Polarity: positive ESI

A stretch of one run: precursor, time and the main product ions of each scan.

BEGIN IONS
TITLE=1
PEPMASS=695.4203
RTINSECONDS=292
95.0839 5
133.0854 5
150.1373 5
195.1342 6
199.1341 10
201.1136 5
215.1281 8
284.1647 5
297.0332 7
306.1445 7
323.2585 8
351.1834 4
379.2107 8
385.1978 5
387.2323 6
397.2265 5
415.2421 6
433.1914 4
544.2536 5
550.3180 9
630.7429 6
645.1566 5
679.3596 6
681.3619 6
683.3945 5
688.3750 5
689.3016 6
691.9000 10
692.3655 6
692.4128 11
692.4523 12
692.5217 5
693.3883 35
693.4602 6
693.9017 13
695.4195 100
END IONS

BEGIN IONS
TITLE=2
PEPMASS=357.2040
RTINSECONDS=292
107.0797 6
123.0808 9
126.1050 7
129.0833 5
159.0782 6
165.0382 7
165.0926 13
171.0483 9
201.0436 6
203.0334 6
209.1540 6
211.0238 9
217.0794 6
220.0716 6
227.1245 6
245.0655 6
245.0902 8
264.2622 7
265.2642 6
267.0897 9
269.0836 6
271.1041 6
272.1364 7
277.0941 6
279.0851 6
287.1303 5
295.0619 6
306.1590 6
316.2009 7
322.2706 6
340.2910 7
342.1849 6
355.1459 6
355.1842 7
355.2833 15
357.1989 100
END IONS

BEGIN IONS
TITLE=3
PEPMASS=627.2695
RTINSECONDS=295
148.1194 7
163.0716 7
215.1279 8
217.1545 7
227.0598 7
227.1271 12
249.0636 6
319.2218 7
333.2151 7
351.2264 7
369.2262 8
370.2219 7
377.1132 7
387.2360 7
439.1607 12
445.2406 8
453.1789 12
457.1705 9
477.7809 7
479.9856 7
542.0136 9
591.3290 7
594.3222 7
595.3157 15
607.3477 9
609.3355 8
611.3417 7
613.3566 8
624.0308 100
624.3123 13
624.8705 7
625.0501 24
625.2844 12
625.3288 30
625.4141 7
627.2719 54
END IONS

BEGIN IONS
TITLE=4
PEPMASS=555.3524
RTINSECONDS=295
95.0838 31
109.1027 27
121.0908 20
127.1109 35
151.1102 21
153.0894 18
177.1052 22
189.1116 21
197.1190 22
209.1573 20
213.1209 19
215.1346 33
227.1258 29
233.1039 18
251.1825 26
257.1542 32
280.2350 18
313.1859 18
323.2542 34
331.1210 18
331.1846 23
353.1800 18
368.2414 21
397.2147 22
399.1808 30
495.7741 20
519.3253 21
536.3726 18
537.3525 22
546.6362 18
552.3215 56
552.3925 22
552.8273 26
553.2937 77
553.3343 99
555.3450 100
END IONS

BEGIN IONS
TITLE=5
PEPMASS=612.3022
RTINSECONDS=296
95.0842 18
133.0849 22
135.0772 15
153.0941 16
155.1053 14
167.1033 19
169.1226 29
177.1247 15
201.1125 15
215.1281 27
227.1271 23
233.1412 26
243.1469 21
251.1602 12
287.1991 13
323.2605 13
369.1928 13
412.2039 14
417.2653 14
423.1386 16
423.2006 38
437.2090 21
437.2523 15
439.1782 14
454.2618 12
457.2361 12
489.2799 15
565.3666 16
604.3432 13
609.3250 87
609.3756 37
609.8754 14
610.2795 20
610.3373 28
610.4164 20
612.3011 100
END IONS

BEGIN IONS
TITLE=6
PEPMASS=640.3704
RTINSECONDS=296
143.0837 18
145.1013 23
151.1113 19
155.1045 26
177.1279 32
181.1250 25
183.1348 19
199.0644 17
199.1316 21
215.1307 47
216.1286 19
227.1268 39
239.1583 23
241.1263 18
245.1376 37
277.2171 23
303.0550 22
321.2296 24
333.2076 20
350.1954 20
361.2058 18
398.2197 19
451.1623 35
453.1731 18
455.1376 24
461.2863 18
607.3390 28
611.8736 21
623.3328 20
628.8455 18
637.3251 52
637.3549 42
637.8436 18
638.3541 55
638.8333 21
640.3715 100
END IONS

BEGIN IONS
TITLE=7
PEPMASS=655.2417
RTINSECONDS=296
121.1004 20
125.0989 24
135.0822 22
149.1311 20
172.0989 20
177.1149 52
183.1024 19
184.0703 30
199.1406 19
215.1273 34
216.1377 19
227.1273 100
239.1609 20
245.1445 22
275.1018 20
308.1760 22
323.2557 27
345.2280 22
397.2236 26
398.1612 28
401.2132 27
427.7968 21
435.2344 20
453.2486 37
471.2566 33
573.3022 30
573.3691 20
581.3231 20
623.3405 35
635.3680 20
641.3660 23
652.3516 53
653.2561 21
653.3189 40
653.3659 70
655.2427 50
END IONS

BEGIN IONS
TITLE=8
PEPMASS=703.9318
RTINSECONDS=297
89.0581 40
125.0955 48
133.0889 42
143.1073 34
179.1040 36
182.1192 35
184.0722 56
199.1351 49
215.1202 43
217.1919 34
227.1293 36
239.1621 48
245.1439 33
257.1401 50
261.0486 31
291.1906 31
303.2306 50
305.1285 32
307.1117 42
308.1177 31
377.2183 33
394.2232 41
401.1966 32
417.2498 32
459.2622 40
530.2949 36
535.3394 37
629.3660 42
669.4106 45
687.3691 51
694.3920 32
699.9107 55
701.3558 55
701.4075 100
701.9032 36
702.4134 69
END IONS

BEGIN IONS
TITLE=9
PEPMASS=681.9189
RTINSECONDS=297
87.0389 37
101.0560 38
123.0396 31
123.0823 47
127.0654 32
143.1081 44
161.0961 58
185.1176 28
195.0624 29
197.1140 56
211.0937 37
215.1242 89
224.0753 28
227.1310 54
263.0847 34
275.1979 47
277.2177 31
305.0913 38
317.0679 35
321.1297 28
323.2564 32
363.0004 29
367.2100 31
403.1987 54
435.2318 36
457.1723 35
483.2681 29
661.3549 36
665.3538 30
678.4202 57
679.3429 75
679.4109 100
679.4565 38
679.8911 50
680.3364 50
680.4086 35
END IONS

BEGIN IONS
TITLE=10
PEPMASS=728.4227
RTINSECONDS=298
109.0704 12
133.0916 14
145.0785 11
171.1007 18
172.0690 11
191.1010 11
199.1267 10
215.1286 29
227.0604 11
239.1486 11
245.1367 9
253.1366 11
263.0769 12
270.1292 11
277.2224 14
321.2434 22
400.2335 12
418.2584 17
421.2191 12
585.3100 10
611.4035 10
629.3655 11
649.3788 12
649.8904 10
666.8646 11
708.4052 12
714.3732 10
725.3676 11
725.4189 34
725.4618 18
725.9236 19
726.3721 25
726.4128 20
726.4550 28
726.8996 13
728.4278 100
END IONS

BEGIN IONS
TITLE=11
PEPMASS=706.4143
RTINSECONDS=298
121.1070 13
133.0890 15
139.1144 16
147.1120 13
155.1115 12
176.1489 15
177.1113 12
184.0736 17
191.1226 12
193.1224 13
205.0117 12
215.1279 47
221.1239 19
239.1614 22
253.1438 14
277.1010 14
318.1460 12
347.2108 13
393.2271 14
577.2775 17
601.3397 17
607.3275 19
624.3559 12
627.3807 23
632.3084 13
685.3962 14
694.4073 20
696.4905 13
703.3859 50
703.4356 50
703.5007 15
704.0670 12
704.3762 41
704.4673 20
704.8923 19
706.4115 100
END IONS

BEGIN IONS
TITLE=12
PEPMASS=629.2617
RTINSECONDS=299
121.0996 6
125.0957 6
175.1056 5
189.1114 15
225.0195 16
227.1260 35
243.0276 25
245.0375 6
245.1431 6
250.1440 6
261.0417 51
262.0442 6
287.0585 6
299.0610 17
317.0629 15
369.2293 7
385.1312 11
387.2425 20
402.1283 5
413.1203 8
414.1220 5
441.1557 9
443.2663 6
469.1518 14
470.1449 6
471.2615 8
569.3177 5
595.3163 6
609.3600 6
613.3054 5
613.3638 7
626.8506 7
627.2745 14
627.3369 14
627.3713 11
629.2621 100
END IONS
